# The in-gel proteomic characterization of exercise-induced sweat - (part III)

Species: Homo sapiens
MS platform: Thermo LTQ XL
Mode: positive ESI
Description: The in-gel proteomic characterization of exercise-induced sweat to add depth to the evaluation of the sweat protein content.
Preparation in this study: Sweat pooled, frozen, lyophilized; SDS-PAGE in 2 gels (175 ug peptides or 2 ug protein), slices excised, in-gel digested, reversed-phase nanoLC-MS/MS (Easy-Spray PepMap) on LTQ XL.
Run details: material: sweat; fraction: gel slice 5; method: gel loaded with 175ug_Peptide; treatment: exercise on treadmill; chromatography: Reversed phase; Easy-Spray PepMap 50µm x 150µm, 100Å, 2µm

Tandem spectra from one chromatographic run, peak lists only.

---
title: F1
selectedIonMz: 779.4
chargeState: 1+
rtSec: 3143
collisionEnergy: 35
mz: [480.4, 534.5, 551.2, 647.4, 648.7, 664.6, 666.3, 720.1, 732.9, 734.6, 742.2, 743.1, 744.6, 751.3, 759.1, 760.3, 761.1, 762.4]
intensity: [176, 100, 200, 101, 90, 382, 237, 117, 94, 126, 87, 181, 77, 194, 148, 108, 1000, 515]

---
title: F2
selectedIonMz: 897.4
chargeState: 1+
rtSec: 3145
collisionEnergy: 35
mz: [669.3, 740.7, 760.7, 782.9, 798.4, 837.6, 839.2, 851.0, 852.7, 853.6, 855.7, 861.1, 869.5, 876.7, 878.1, 878.7, 879.5, 880.5]
intensity: [327, 39, 40, 144, 1000, 59, 33, 94, 88, 39, 33, 174, 323, 33, 73, 337, 184, 52]

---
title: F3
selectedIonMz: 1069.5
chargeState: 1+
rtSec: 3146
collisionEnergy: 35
mz: [669.3, 935.5, 954.6, 971.1, 980.5, 997.6, 998.7, 1007.1, 1007.8, 1023.9, 1025.5, 1032.7, 1036.5, 1037.8, 1041.5, 1050.7, 1051.6, 1052.6]
intensity: [369, 139, 153, 91, 152, 203, 101, 96, 102, 137, 890, 135, 97, 109, 1000, 356, 854, 148]

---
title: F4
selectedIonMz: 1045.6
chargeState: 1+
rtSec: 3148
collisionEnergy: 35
mz: [741.3, 839.0, 909.4, 930.8, 985.7, 999.3, 1000.3, 1001.6, 1004.7, 1006.9, 1009.0, 1015.1, 1015.8, 1025.2, 1026.4, 1027.3, 1028.2, 1029.2]
intensity: [82, 87, 166, 245, 94, 98, 82, 150, 84, 112, 220, 185, 91, 194, 244, 1000, 391, 116]

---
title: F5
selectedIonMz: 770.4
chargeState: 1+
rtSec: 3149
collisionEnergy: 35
mz: [633.7, 656.0, 669.4, 675.9, 696.0, 706.6, 710.8, 722.4, 723.4, 724.2, 725.4, 731.9, 734.0, 750.0, 751.0, 751.7, 752.5, 753.4]
intensity: [47, 98, 1000, 32, 42, 54, 114, 40, 34, 58, 33, 36, 108, 77, 47, 300, 185, 79]

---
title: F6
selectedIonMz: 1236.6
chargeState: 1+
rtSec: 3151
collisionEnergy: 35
mz: [583.6, 860.6, 1006.3, 1013.9, 1072.5, 1079.8, 1082.1, 1090.5, 1108.0, 1121.5, 1123.1, 1187.6, 1192.8, 1200.9, 1206.3, 1208.7, 1218.3, 1219.1]
intensity: [150, 174, 246, 256, 246, 169, 258, 567, 170, 178, 245, 171, 378, 308, 241, 244, 1000, 246]

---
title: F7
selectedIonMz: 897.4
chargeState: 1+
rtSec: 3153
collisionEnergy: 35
mz: [343.2, 668.8, 669.5, 761.4, 782.9, 784.0, 798.4, 838.0, 851.0, 859.1, 860.7, 861.4, 869.0, 869.7, 877.0, 878.6, 879.4, 880.3]
intensity: [70, 37, 458, 42, 164, 47, 1000, 77, 121, 50, 109, 83, 106, 308, 124, 352, 287, 51]

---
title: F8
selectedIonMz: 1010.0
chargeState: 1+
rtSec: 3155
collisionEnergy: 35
mz: [836.4, 837.3, 895.6, 932.1, 943.6, 946.9, 950.8, 951.8, 964.3, 971.5, 972.8, 973.7, 977.6, 981.8, 989.5, 991.3, 992.1, 994.2]
intensity: [193, 253, 190, 180, 201, 245, 238, 640, 302, 257, 299, 234, 440, 215, 229, 1000, 712, 190]

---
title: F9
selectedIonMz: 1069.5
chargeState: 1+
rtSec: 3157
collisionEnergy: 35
mz: [669.4, 926.6, 954.6, 959.8, 980.6, 997.7, 1022.3, 1023.3, 1024.3, 1025.5, 1032.8, 1039.7, 1040.9, 1041.6, 1047.3, 1050.2, 1051.4, 1052.6]
intensity: [324, 85, 232, 175, 103, 170, 75, 75, 86, 792, 148, 111, 95, 1000, 158, 173, 860, 134]

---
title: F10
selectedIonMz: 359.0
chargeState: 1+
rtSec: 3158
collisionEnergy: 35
mz: [212.0, 229.6, 230.3, 244.8, 271.4, 287.0, 298.3, 313.2, 314.5, 315.2, 317.0, 318.0, 322.8, 330.3, 339.1, 340.9, 342.1, 359.1]
intensity: [55, 26, 36, 25, 31, 36, 27, 45, 27, 86, 30, 113, 50, 52, 68, 1000, 88, 40]

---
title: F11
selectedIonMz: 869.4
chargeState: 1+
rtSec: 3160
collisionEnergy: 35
mz: [669.4, 723.3, 732.8, 734.0, 754.8, 797.8, 798.6, 806.2, 807.3, 809.9, 822.9, 825.3, 832.9, 839.6, 849.2, 850.0, 850.9, 851.8]
intensity: [567, 117, 144, 107, 323, 198, 975, 96, 98, 212, 261, 113, 336, 279, 178, 174, 1000, 396]

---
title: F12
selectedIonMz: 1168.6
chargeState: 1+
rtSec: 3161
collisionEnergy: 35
mz: [669.2, 895.5, 955.2, 1041.6, 1052.7, 1069.6, 1072.5, 1087.0, 1110.8, 1122.4, 1123.6, 1131.9, 1140.7, 1141.7, 1149.2, 1150.0, 1150.8, 1151.8]
intensity: [134, 39, 39, 61, 35, 404, 47, 40, 52, 40, 115, 37, 1000, 49, 54, 180, 120, 81]

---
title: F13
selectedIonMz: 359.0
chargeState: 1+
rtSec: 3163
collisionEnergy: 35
mz: [212.0, 230.1, 269.0, 270.1, 298.1, 313.1, 314.4, 315.1, 317.0, 317.9, 323.2, 326.8, 331.0, 339.0, 340.4, 341.0, 342.1, 358.9]
intensity: [36, 103, 46, 54, 55, 46, 62, 153, 41, 108, 109, 53, 96, 119, 385, 1000, 101, 146]

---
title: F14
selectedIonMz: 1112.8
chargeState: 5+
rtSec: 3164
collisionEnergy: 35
mz: [951.4, 1003.9, 1075.7, 1089.9, 1094.0, 1095.0, 1100.6, 1138.7, 1171.4, 1175.8, 1196.2, 1201.9, 1213.5, 1225.2, 1252.9, 1281.7, 1343.4, 1437.7]
intensity: [344, 422, 693, 395, 779, 503, 364, 377, 1000, 495, 459, 359, 552, 677, 362, 773, 668, 513]

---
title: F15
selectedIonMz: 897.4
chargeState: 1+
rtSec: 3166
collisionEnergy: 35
mz: [669.0, 669.6, 739.6, 764.9, 770.7, 782.9, 798.5, 825.5, 835.3, 837.1, 838.5, 850.8, 861.1, 869.6, 876.8, 878.8, 879.6, 880.4]
intensity: [74, 153, 47, 47, 48, 202, 1000, 51, 63, 46, 59, 103, 81, 354, 70, 381, 240, 80]

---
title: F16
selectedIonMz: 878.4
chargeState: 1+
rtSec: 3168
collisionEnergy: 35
mz: [647.7, 761.3, 763.7, 765.2, 779.4, 810.8, 819.0, 831.9, 833.4, 839.8, 841.7, 842.3, 843.4, 850.5, 857.9, 859.6, 860.4, 861.4]
intensity: [65, 216, 277, 498, 117, 79, 145, 82, 238, 115, 124, 156, 121, 486, 152, 446, 1000, 733]

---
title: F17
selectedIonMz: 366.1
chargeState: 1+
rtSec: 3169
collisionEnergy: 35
mz: [138.0, 144.1, 168.0, 186.1, 204.0, 307.2, 322.2, 323.1, 325.0, 329.9, 330.9, 337.8, 342.2, 346.1, 347.4, 348.1, 349.0, 366.0]
intensity: [950, 88, 556, 343, 901, 108, 182, 86, 421, 119, 77, 137, 83, 170, 623, 1000, 322, 99]

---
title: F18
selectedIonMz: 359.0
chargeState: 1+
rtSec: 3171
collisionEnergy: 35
mz: [212.2, 230.0, 271.2, 280.1, 299.3, 305.0, 312.5, 315.0, 317.1, 317.9, 323.2, 327.1, 330.2, 331.2, 339.2, 340.3, 341.0, 342.0]
intensity: [45, 83, 40, 35, 37, 36, 46, 144, 36, 69, 42, 35, 35, 48, 105, 146, 1000, 54]

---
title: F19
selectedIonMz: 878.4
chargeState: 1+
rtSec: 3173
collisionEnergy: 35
mz: [480.3, 741.7, 761.2, 763.8, 765.3, 779.3, 818.9, 831.8, 832.7, 833.7, 840.0, 841.3, 842.1, 850.4, 858.0, 859.7, 860.6, 861.5]
intensity: [149, 123, 138, 312, 603, 171, 136, 151, 129, 281, 119, 122, 176, 491, 187, 658, 1000, 990]

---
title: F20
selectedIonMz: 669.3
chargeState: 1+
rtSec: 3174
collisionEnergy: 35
mz: [326.9, 343.4, 466.3, 532.9, 554.4, 555.2, 571.5, 574.7, 575.8, 597.4, 610.2, 622.9, 633.0, 640.9, 649.0, 650.4, 651.1, 652.1]
intensity: [97, 174, 197, 151, 116, 145, 164, 139, 96, 867, 149, 130, 178, 110, 324, 167, 1000, 403]

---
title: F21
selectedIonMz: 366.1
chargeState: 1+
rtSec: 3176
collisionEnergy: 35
mz: [126.1, 137.5, 138.1, 144.1, 168.0, 186.1, 204.1, 322.0, 323.1, 324.9, 330.1, 337.2, 338.2, 346.0, 347.3, 348.0, 348.9, 366.0]
intensity: [82, 109, 577, 80, 442, 184, 841, 94, 84, 326, 154, 96, 80, 105, 441, 1000, 197, 79]

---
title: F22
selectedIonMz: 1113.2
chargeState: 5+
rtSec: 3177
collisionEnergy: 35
mz: [896.0, 953.2, 959.1, 976.7, 998.9, 1053.3, 1094.2, 1094.8, 1095.5, 1139.0, 1193.4, 1201.8, 1225.1, 1251.7, 1254.0, 1282.2, 1344.0, 1438.2]
intensity: [219, 278, 473, 300, 228, 242, 292, 362, 232, 239, 199, 399, 1000, 199, 229, 215, 384, 317]

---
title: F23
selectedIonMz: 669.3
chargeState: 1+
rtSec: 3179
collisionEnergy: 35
mz: [343.2, 466.2, 533.1, 554.3, 555.2, 571.4, 574.9, 597.3, 609.5, 622.7, 624.0, 625.2, 631.1, 633.4, 648.8, 650.5, 651.1, 652.1]
intensity: [236, 235, 188, 190, 126, 223, 146, 971, 123, 112, 110, 176, 113, 130, 213, 260, 1000, 527]

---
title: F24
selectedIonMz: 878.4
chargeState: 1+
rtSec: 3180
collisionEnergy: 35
mz: [551.4, 664.4, 741.7, 761.4, 763.7, 764.5, 765.3, 779.5, 818.9, 832.7, 833.8, 842.0, 843.5, 850.0, 850.6, 859.4, 860.3, 861.4]
intensity: [125, 88, 80, 105, 159, 79, 379, 81, 77, 111, 177, 175, 159, 133, 210, 245, 1000, 749]

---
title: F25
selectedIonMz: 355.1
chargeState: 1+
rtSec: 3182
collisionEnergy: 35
mz: [229.1, 260.9, 267.0, 284.3, 285.1, 295.8, 309.2, 311.1, 313.9, 319.0, 325.0, 327.0, 335.1, 336.4, 337.0, 338.0, 339.1, 355.1]
intensity: [34, 43, 1000, 64, 95, 40, 34, 53, 65, 84, 44, 88, 95, 142, 526, 63, 35, 39]

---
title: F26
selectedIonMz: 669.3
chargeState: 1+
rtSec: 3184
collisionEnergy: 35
mz: [327.2, 343.3, 466.4, 554.4, 571.3, 596.8, 597.5, 607.4, 609.8, 622.9, 624.9, 627.2, 633.0, 641.4, 649.2, 650.4, 651.2, 652.3]
intensity: [114, 186, 119, 148, 150, 138, 740, 125, 145, 142, 186, 124, 252, 136, 249, 305, 1000, 314]

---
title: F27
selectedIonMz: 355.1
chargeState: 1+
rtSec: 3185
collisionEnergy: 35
mz: [261.1, 267.0, 269.1, 284.4, 285.1, 309.2, 311.2, 314.0, 319.2, 325.2, 326.5, 327.1, 335.1, 336.4, 337.0, 338.1, 339.2, 355.0]
intensity: [43, 1000, 49, 87, 75, 48, 82, 73, 54, 44, 39, 90, 74, 149, 622, 81, 38, 56]

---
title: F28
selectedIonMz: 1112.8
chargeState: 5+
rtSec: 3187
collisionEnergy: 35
mz: [951.5, 953.5, 959.0, 1045.8, 1053.0, 1059.1, 1068.3, 1092.4, 1093.6, 1094.5, 1095.3, 1196.2, 1224.8, 1251.1, 1258.2, 1281.8, 1429.2, 1438.2]
intensity: [356, 227, 345, 257, 643, 218, 242, 338, 478, 351, 277, 802, 1000, 266, 225, 288, 309, 337]

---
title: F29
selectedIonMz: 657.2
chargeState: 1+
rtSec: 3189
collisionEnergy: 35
mz: [204.0, 274.2, 366.2, 509.0, 543.1, 562.8, 593.9, 596.9, 597.9, 610.8, 612.8, 615.5, 617.0, 620.9, 637.1, 638.5, 639.1, 640.2]
intensity: [191, 152, 559, 105, 260, 254, 100, 192, 90, 236, 152, 108, 97, 305, 271, 674, 1000, 163]

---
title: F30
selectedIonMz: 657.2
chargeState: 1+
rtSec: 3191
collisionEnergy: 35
mz: [204.2, 274.0, 292.1, 366.0, 521.2, 543.0, 563.0, 597.2, 598.2, 610.8, 612.0, 613.0, 618.9, 620.7, 637.0, 638.4, 639.1, 640.2]
intensity: [229, 89, 116, 556, 97, 159, 140, 156, 69, 185, 84, 149, 92, 201, 303, 468, 1000, 115]

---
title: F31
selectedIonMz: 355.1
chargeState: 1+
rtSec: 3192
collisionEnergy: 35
mz: [256.4, 261.0, 267.0, 284.1, 285.0, 291.3, 308.8, 310.9, 313.9, 319.2, 325.0, 326.3, 327.2, 335.1, 336.9, 338.1, 339.2, 354.8]
intensity: [33, 38, 1000, 31, 107, 31, 40, 58, 45, 50, 26, 46, 144, 62, 621, 78, 56, 34]

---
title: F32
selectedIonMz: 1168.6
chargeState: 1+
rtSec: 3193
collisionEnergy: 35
mz: [669.4, 953.5, 1019.9, 1054.0, 1055.2, 1069.6, 1103.5, 1110.9, 1122.4, 1123.8, 1124.9, 1130.2, 1137.7, 1138.8, 1140.7, 1149.7, 1150.7, 1151.7]
intensity: [118, 42, 30, 38, 32, 433, 34, 30, 46, 33, 40, 38, 33, 40, 1000, 158, 210, 103]

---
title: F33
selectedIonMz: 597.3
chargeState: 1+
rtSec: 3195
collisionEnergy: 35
mz: [343.2, 483.2, 503.0, 503.9, 509.2, 526.3, 537.9, 538.9, 551.1, 553.2, 554.3, 561.1, 562.1, 567.4, 577.3, 578.3, 579.1, 580.0]
intensity: [105, 76, 101, 66, 66, 80, 109, 65, 72, 144, 241, 187, 105, 153, 136, 212, 1000, 304]

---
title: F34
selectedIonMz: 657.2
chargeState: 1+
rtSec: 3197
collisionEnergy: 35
mz: [204.0, 274.2, 292.1, 366.1, 521.0, 542.4, 543.1, 563.0, 596.1, 597.1, 597.9, 611.0, 613.0, 621.0, 636.8, 638.1, 639.0, 640.2]
intensity: [133, 94, 63, 294, 114, 70, 142, 168, 55, 68, 87, 142, 165, 209, 207, 131, 1000, 75]

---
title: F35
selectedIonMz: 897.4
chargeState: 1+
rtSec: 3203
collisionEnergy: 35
mz: [669.4, 769.9, 782.9, 797.7, 798.4, 803.0, 837.8, 850.7, 852.3, 853.2, 858.9, 860.7, 862.0, 869.5, 877.1, 878.7, 879.5, 880.4]
intensity: [423, 52, 134, 137, 1000, 75, 66, 78, 54, 73, 52, 132, 52, 384, 118, 463, 188, 57]

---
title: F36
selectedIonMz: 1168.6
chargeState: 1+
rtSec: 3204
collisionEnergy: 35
mz: [597.5, 669.5, 1025.6, 1032.0, 1041.6, 1051.5, 1069.6, 1123.9, 1124.8, 1132.6, 1135.3, 1140.6, 1145.4, 1146.7, 1147.8, 1149.8, 1150.4, 1151.3]
intensity: [45, 137, 53, 67, 62, 81, 342, 47, 67, 51, 62, 1000, 58, 65, 44, 43, 58, 175]

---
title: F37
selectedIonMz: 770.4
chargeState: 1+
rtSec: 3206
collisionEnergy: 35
mz: [634.5, 655.9, 669.4, 676.1, 707.0, 710.4, 711.1, 723.7, 725.8, 726.8, 731.9, 734.0, 734.9, 740.5, 750.0, 751.6, 752.4, 753.4]
intensity: [35, 107, 1000, 51, 67, 72, 58, 76, 51, 41, 39, 117, 47, 45, 123, 355, 197, 70]

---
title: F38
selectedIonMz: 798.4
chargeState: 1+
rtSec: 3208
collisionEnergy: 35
mz: [651.4, 669.4, 684.0, 726.1, 738.4, 739.2, 751.8, 753.6, 754.4, 759.9, 762.0, 763.3, 770.0, 770.6, 778.0, 779.9, 780.6, 781.4]
intensity: [43, 1000, 85, 26, 85, 52, 76, 39, 45, 71, 91, 33, 37, 198, 92, 333, 82, 116]

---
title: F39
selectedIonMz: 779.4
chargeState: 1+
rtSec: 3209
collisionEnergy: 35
mz: [551.4, 642.9, 647.3, 649.3, 664.5, 665.4, 666.5, 690.7, 719.9, 732.7, 734.6, 743.0, 744.4, 751.6, 758.9, 760.5, 761.3, 762.3]
intensity: [154, 83, 125, 91, 405, 126, 260, 78, 140, 145, 139, 219, 80, 216, 173, 259, 1000, 564]

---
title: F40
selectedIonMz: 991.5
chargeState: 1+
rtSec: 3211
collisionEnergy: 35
mz: [648.3, 845.7, 860.5, 876.7, 878.4, 892.7, 944.7, 946.7, 955.4, 956.4, 962.8, 963.7, 964.8, 970.8, 971.6, 972.7, 973.6, 974.5]
intensity: [169, 207, 176, 454, 640, 164, 285, 306, 169, 179, 189, 407, 174, 176, 225, 667, 1000, 691]

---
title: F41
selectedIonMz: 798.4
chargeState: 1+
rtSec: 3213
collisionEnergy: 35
mz: [343.3, 661.8, 669.4, 670.2, 683.9, 711.3, 739.1, 752.1, 753.3, 754.3, 761.7, 762.5, 763.1, 770.4, 777.8, 778.7, 780.0, 781.3]
intensity: [49, 32, 1000, 28, 82, 24, 64, 32, 73, 50, 50, 51, 40, 273, 57, 32, 424, 126]

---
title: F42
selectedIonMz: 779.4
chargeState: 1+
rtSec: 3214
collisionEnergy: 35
mz: [480.3, 551.1, 646.9, 664.5, 665.3, 666.3, 720.0, 733.7, 734.5, 735.5, 742.5, 743.2, 744.3, 751.4, 758.8, 760.7, 761.6, 762.4]
intensity: [206, 195, 109, 313, 215, 210, 233, 114, 158, 101, 197, 232, 189, 307, 212, 1000, 768, 508]

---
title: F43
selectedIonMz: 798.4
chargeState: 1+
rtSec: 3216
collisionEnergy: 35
mz: [597.4, 662.0, 669.4, 684.1, 738.4, 739.1, 751.8, 753.0, 753.7, 754.5, 760.0, 762.2, 770.4, 777.9, 779.2, 779.9, 780.7, 781.5]
intensity: [35, 50, 1000, 53, 41, 43, 82, 34, 42, 56, 54, 98, 344, 73, 40, 353, 163, 83]

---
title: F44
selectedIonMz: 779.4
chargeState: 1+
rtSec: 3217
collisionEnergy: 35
mz: [480.1, 534.1, 551.3, 642.8, 664.4, 665.0, 666.4, 685.2, 720.0, 732.8, 734.2, 743.1, 744.2, 751.5, 758.9, 760.8, 761.7, 762.6]
intensity: [165, 184, 242, 138, 174, 230, 173, 122, 176, 169, 205, 342, 121, 158, 271, 1000, 485, 470]

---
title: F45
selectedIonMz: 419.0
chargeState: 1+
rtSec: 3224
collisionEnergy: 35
mz: [324.1, 325.1, 329.9, 346.4, 347.1, 358.9, 374.4, 375.2, 377.3, 378.2, 383.1, 390.5, 399.0, 400.2, 401.0, 402.0, 403.0, 418.7]
intensity: [100, 103, 54, 48, 47, 45, 105, 124, 44, 49, 102, 45, 174, 439, 1000, 62, 59, 105]

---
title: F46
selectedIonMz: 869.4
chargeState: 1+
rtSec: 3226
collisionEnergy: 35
mz: [669.4, 723.5, 732.7, 754.9, 775.0, 798.4, 809.8, 822.9, 823.8, 825.3, 830.9, 832.9, 839.6, 840.9, 848.9, 850.6, 851.3, 852.1]
intensity: [333, 184, 89, 322, 161, 1000, 179, 210, 148, 111, 112, 347, 345, 126, 233, 862, 498, 154]

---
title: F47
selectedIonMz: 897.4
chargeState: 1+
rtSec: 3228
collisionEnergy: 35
mz: [669.4, 761.1, 782.9, 784.1, 798.4, 837.6, 850.8, 851.9, 852.6, 853.2, 858.9, 861.1, 868.8, 869.6, 877.3, 878.4, 879.1, 880.2]
intensity: [272, 65, 158, 49, 1000, 138, 160, 56, 60, 75, 66, 264, 68, 393, 64, 167, 415, 150]

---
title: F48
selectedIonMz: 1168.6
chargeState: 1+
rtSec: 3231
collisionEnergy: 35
mz: [669.7, 854.3, 968.7, 998.2, 1001.5, 1039.8, 1041.6, 1053.8, 1069.5, 1076.1, 1115.2, 1124.6, 1132.2, 1139.3, 1140.7, 1147.5, 1150.2, 1151.3]
intensity: [66, 50, 47, 48, 47, 53, 48, 60, 549, 54, 50, 54, 70, 47, 1000, 55, 113, 80]

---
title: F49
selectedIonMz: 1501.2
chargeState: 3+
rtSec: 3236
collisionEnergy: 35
mz: [524.0, 1153.8, 1255.8, 1260.5, 1334.3, 1387.2, 1456.4, 1457.4, 1470.2, 1485.3, 1497.9, 1676.8, 1694.8, 1706.7, 1770.0, 1781.1, 1887.8, 1939.7]
intensity: [493, 666, 465, 357, 332, 347, 812, 515, 475, 1000, 390, 676, 731, 880, 473, 364, 881, 692]

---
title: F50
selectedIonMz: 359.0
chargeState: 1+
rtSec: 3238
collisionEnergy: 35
mz: [212.1, 229.0, 230.1, 244.9, 265.0, 269.9, 287.2, 298.2, 314.5, 315.2, 317.1, 317.9, 331.1, 339.0, 340.4, 341.0, 342.0, 358.8]
intensity: [78, 46, 70, 40, 69, 41, 71, 42, 46, 99, 59, 101, 122, 102, 195, 1000, 114, 126]

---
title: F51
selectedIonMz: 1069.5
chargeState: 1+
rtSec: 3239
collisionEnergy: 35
mz: [669.4, 954.6, 997.5, 998.5, 999.4, 1006.2, 1007.4, 1023.0, 1023.7, 1024.8, 1025.6, 1032.8, 1039.7, 1041.5, 1049.0, 1050.8, 1051.7, 1052.8]
intensity: [372, 238, 210, 227, 80, 88, 91, 172, 179, 118, 821, 130, 82, 879, 124, 404, 1000, 185]

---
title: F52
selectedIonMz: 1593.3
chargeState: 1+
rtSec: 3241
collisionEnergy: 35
mz: [557.6, 670.2, 780.7, 900.5, 1110.5, 1331.9, 1348.9, 1414.2, 1519.7, 1534.0, 1534.8, 1537.9, 1543.3, 1552.4, 1553.1, 1557.9, 1574.4, 1575.1]
intensity: [183, 332, 192, 238, 189, 268, 383, 235, 601, 1000, 345, 786, 245, 239, 922, 374, 215, 337]

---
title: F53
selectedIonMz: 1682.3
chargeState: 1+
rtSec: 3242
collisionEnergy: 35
mz: [567.0, 771.7, 1123.8, 1138.6, 1437.9, 1453.7, 1553.0, 1553.8, 1575.5, 1592.8, 1604.3, 1608.8, 1609.5, 1615.8, 1627.1, 1637.9, 1664.5]
intensity: [218, 375, 734, 603, 444, 1000, 353, 521, 329, 225, 722, 891, 879, 201, 228, 228, 604]

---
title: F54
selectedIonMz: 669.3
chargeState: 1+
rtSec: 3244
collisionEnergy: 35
mz: [327.1, 343.2, 466.1, 554.7, 571.4, 575.0, 597.4, 607.1, 610.1, 623.0, 625.1, 630.9, 633.0, 641.5, 649.3, 650.4, 651.1, 652.1]
intensity: [123, 260, 173, 266, 123, 191, 797, 110, 138, 90, 186, 91, 225, 159, 109, 258, 1000, 374]

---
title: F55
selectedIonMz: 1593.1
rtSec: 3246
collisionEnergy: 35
mz: [572.5, 581.7, 1000.0, 1099.5, 1255.1, 1290.9, 1321.7, 1440.1, 1445.3, 1460.5, 1513.1, 1533.4, 1546.3, 1550.0, 1552.0, 1553.6, 1570.4, 1574.8]
intensity: [242, 220, 131, 282, 212, 676, 289, 133, 122, 208, 392, 1000, 334, 872, 551, 679, 321, 258]

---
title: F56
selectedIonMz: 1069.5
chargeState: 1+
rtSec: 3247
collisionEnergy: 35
mz: [669.4, 954.9, 980.5, 997.5, 998.5, 1004.9, 1006.0, 1022.9, 1024.9, 1025.5, 1032.9, 1037.5, 1041.1, 1041.7, 1048.9, 1050.9, 1051.5, 1052.6]
intensity: [513, 152, 129, 94, 161, 93, 135, 214, 287, 558, 204, 135, 96, 1000, 153, 486, 875, 154]

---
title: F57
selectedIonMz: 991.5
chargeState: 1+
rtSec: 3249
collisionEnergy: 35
mz: [764.7, 854.6, 876.7, 878.2, 927.5, 931.8, 944.8, 945.6, 946.8, 952.5, 954.7, 956.0, 963.2, 963.9, 970.8, 972.8, 973.8, 974.6]
intensity: [147, 169, 156, 524, 167, 207, 227, 197, 149, 155, 228, 240, 276, 252, 258, 1000, 792, 414]

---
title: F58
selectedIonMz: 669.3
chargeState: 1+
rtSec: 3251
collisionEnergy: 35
mz: [343.3, 466.4, 554.3, 555.0, 571.4, 597.4, 622.9, 624.1, 625.3, 631.3, 633.0, 634.2, 639.4, 641.5, 649.3, 650.3, 651.1, 652.3]
intensity: [293, 133, 274, 153, 120, 853, 126, 108, 211, 109, 280, 145, 158, 160, 187, 193, 1000, 457]

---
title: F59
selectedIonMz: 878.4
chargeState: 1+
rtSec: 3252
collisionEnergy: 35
mz: [741.7, 749.4, 761.4, 763.4, 764.1, 765.4, 818.6, 831.9, 833.2, 833.9, 834.6, 842.0, 843.5, 850.5, 857.9, 859.3, 860.3, 861.3]
intensity: [104, 81, 92, 73, 188, 278, 101, 71, 194, 66, 73, 256, 181, 381, 140, 359, 1000, 564]

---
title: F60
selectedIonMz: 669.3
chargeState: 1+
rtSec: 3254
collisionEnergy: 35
mz: [327.2, 343.3, 466.3, 554.4, 571.5, 574.9, 597.3, 609.1, 624.3, 625.1, 633.0, 634.2, 639.5, 641.4, 648.9, 650.2, 651.1, 652.3]
intensity: [114, 222, 204, 139, 267, 120, 877, 161, 116, 121, 132, 126, 147, 130, 184, 251, 1000, 353]

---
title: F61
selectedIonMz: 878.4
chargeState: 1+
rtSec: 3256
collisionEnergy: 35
mz: [664.4, 747.4, 761.3, 764.1, 765.3, 779.5, 784.2, 818.7, 831.8, 833.8, 841.9, 843.0, 850.5, 857.9, 859.3, 859.9, 860.7, 861.6]
intensity: [107, 113, 164, 322, 470, 100, 193, 161, 160, 268, 280, 157, 480, 247, 264, 813, 1000, 725]

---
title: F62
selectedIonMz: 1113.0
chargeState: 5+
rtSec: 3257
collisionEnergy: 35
mz: [951.5, 959.1, 1031.7, 1053.2, 1082.9, 1091.6, 1092.3, 1094.5, 1096.4, 1099.5, 1171.5, 1195.9, 1202.0, 1220.5, 1224.3, 1225.3, 1315.7, 1334.4]
intensity: [383, 352, 544, 595, 281, 310, 489, 1000, 333, 260, 644, 683, 277, 312, 435, 656, 312, 289]

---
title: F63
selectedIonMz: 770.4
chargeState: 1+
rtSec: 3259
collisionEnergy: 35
mz: [633.9, 642.5, 656.0, 669.5, 677.1, 706.3, 710.9, 723.5, 724.2, 726.1, 731.8, 733.2, 733.9, 735.3, 750.1, 751.1, 751.9, 753.2]
intensity: [47, 30, 76, 1000, 31, 40, 118, 45, 73, 56, 56, 40, 128, 31, 77, 29, 444, 120]

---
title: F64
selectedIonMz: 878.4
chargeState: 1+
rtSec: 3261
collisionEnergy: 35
mz: [749.6, 761.5, 762.4, 763.4, 764.1, 765.5, 779.4, 818.9, 831.8, 833.4, 842.1, 843.5, 849.6, 850.5, 857.9, 859.5, 860.4, 861.4]
intensity: [117, 114, 122, 125, 156, 499, 121, 183, 214, 242, 304, 109, 144, 662, 157, 439, 1000, 819]

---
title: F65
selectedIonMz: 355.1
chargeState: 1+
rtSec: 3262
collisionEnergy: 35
mz: [260.9, 266.9, 284.3, 285.1, 295.2, 311.0, 312.1, 313.2, 314.0, 319.1, 326.5, 327.3, 335.1, 336.4, 337.1, 338.0, 339.1, 354.9]
intensity: [45, 1000, 52, 104, 53, 39, 32, 30, 62, 51, 47, 62, 48, 167, 490, 90, 31, 63]

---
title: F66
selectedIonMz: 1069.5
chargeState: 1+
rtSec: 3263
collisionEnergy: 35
mz: [669.5, 932.8, 954.7, 997.6, 998.6, 1006.3, 1009.9, 1020.8, 1022.9, 1023.9, 1025.6, 1034.5, 1041.6, 1046.9, 1049.0, 1050.8, 1051.6, 1052.5]
intensity: [244, 126, 105, 171, 148, 87, 134, 74, 129, 77, 769, 75, 1000, 75, 106, 619, 752, 130]

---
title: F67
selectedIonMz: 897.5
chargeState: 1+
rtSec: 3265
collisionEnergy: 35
mz: [669.3, 768.5, 782.9, 798.4, 832.6, 836.9, 837.7, 840.5, 851.0, 852.6, 860.9, 869.5, 876.2, 877.0, 878.4, 879.0, 879.6, 880.3]
intensity: [416, 54, 188, 1000, 70, 61, 62, 62, 123, 76, 186, 385, 61, 68, 252, 183, 166, 102]

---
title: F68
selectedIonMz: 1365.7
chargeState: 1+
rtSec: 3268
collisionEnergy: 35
mz: [834.1, 999.1, 1006.6, 1041.2, 1188.9, 1200.8, 1201.7, 1218.5, 1219.5, 1228.9, 1300.5, 1310.0, 1328.9, 1329.7, 1344.6, 1346.6, 1347.7, 1348.8]
intensity: [52, 38, 41, 37, 42, 52, 94, 72, 157, 41, 42, 37, 78, 116, 63, 443, 1000, 293]

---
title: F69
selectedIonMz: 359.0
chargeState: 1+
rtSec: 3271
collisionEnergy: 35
mz: [212.1, 230.1, 265.0, 280.1, 298.2, 313.2, 314.4, 315.2, 317.3, 318.1, 320.5, 323.2, 331.2, 339.0, 340.3, 341.0, 342.1, 358.7]
intensity: [68, 75, 38, 57, 37, 50, 50, 123, 40, 97, 40, 47, 102, 150, 215, 1000, 113, 65]

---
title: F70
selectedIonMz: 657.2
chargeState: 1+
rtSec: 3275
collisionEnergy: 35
mz: [204.0, 274.2, 366.1, 543.1, 561.2, 563.1, 563.9, 597.1, 597.9, 613.0, 618.7, 620.4, 621.2, 637.0, 638.1, 639.0, 639.9, 657.0]
intensity: [97, 146, 342, 95, 76, 170, 72, 109, 113, 127, 112, 123, 323, 278, 134, 1000, 129, 72]

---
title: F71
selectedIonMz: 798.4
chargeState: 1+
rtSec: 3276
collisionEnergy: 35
mz: [343.1, 669.4, 683.9, 704.9, 726.4, 736.1, 738.8, 751.7, 753.6, 754.4, 761.6, 762.4, 770.4, 777.8, 779.3, 780.0, 780.9, 781.5]
intensity: [43, 1000, 77, 32, 37, 35, 85, 40, 46, 33, 65, 39, 278, 55, 59, 287, 80, 142]

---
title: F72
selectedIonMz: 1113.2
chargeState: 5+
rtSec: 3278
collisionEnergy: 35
mz: [951.6, 959.0, 1053.1, 1054.0, 1094.4, 1095.3, 1167.5, 1171.4, 1196.5, 1201.4, 1202.5, 1220.5, 1225.2, 1277.6, 1281.9, 1335.3, 1344.2, 1437.8]
intensity: [343, 797, 491, 406, 869, 535, 394, 570, 432, 468, 368, 419, 1000, 347, 444, 445, 338, 563]

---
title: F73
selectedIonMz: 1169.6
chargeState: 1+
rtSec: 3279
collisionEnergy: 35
mz: [669.4, 670.6, 1037.4, 1054.8, 1069.5, 1070.7, 1077.0, 1100.2, 1107.0, 1122.5, 1124.6, 1132.9, 1140.7, 1141.8, 1148.8, 1151.1, 1152.4, 1153.4]
intensity: [197, 43, 40, 67, 572, 144, 51, 44, 52, 79, 66, 78, 1000, 782, 40, 407, 116, 77]

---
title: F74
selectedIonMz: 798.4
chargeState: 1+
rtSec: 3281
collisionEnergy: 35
mz: [343.2, 597.3, 651.1, 669.4, 683.4, 684.1, 726.3, 738.9, 751.8, 753.5, 754.3, 762.1, 770.4, 778.0, 779.3, 780.0, 780.9, 781.6]
intensity: [48, 51, 46, 1000, 47, 50, 45, 58, 48, 63, 52, 92, 267, 60, 96, 307, 185, 61]
